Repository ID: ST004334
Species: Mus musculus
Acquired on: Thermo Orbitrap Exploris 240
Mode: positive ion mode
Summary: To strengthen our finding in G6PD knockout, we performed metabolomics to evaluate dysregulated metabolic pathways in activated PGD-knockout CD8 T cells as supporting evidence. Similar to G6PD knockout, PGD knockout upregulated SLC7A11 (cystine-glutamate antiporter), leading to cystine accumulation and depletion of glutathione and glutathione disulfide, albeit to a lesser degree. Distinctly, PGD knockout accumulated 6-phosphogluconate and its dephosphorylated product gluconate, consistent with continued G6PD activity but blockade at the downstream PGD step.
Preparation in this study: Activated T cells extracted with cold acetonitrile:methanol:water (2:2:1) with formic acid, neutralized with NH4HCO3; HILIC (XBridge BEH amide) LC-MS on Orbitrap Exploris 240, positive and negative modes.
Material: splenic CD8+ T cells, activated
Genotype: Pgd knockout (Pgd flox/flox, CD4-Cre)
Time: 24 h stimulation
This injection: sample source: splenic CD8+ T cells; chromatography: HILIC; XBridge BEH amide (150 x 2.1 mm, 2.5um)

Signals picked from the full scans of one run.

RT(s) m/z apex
124 813.575 7.3e4
124 811.560 5.3e4
124 273.091 4.4e4
124 809.544 3.8e4
124 837.575 3.4e4
125 427.168 6.0e4
125 377.045 4.8e4
127 594.452 3.6e4
128 507.438 4.3e5
128 493.422 6.1e4
131 309.127 4.2e5
131 502.210 8.2e4
131 438.298 6.2e4
131 400.324 3.9e4
132 542.243 6.5e5
132 506.172 3.7e5
132 583.295 2.5e5
132 324.217 2.2e5
132 577.519 1.5e5
132 788.544 9.4e4
132 461.226 6.9e4
132 573.274 5.0e4
132 557.279 4.8e4
132 858.583 4.7e4
132 410.266 3.7e4
133 370.278 2.6e5
133 584.243 8.2e4
133 771.515 7.7e4
133 629.301 6.2e4
133 715.354 4.8e4
133 792.575 4.5e4
134 766.560 4.9e5
134 451.376 4.2e5
134 568.457 1.5e5
134 433.194 1.0e5
134 211.132 5.3e4
134 356.262 4.9e4
134 764.544 4.8e4
134 435.193 4.5e4
134 687.323 4.4e4
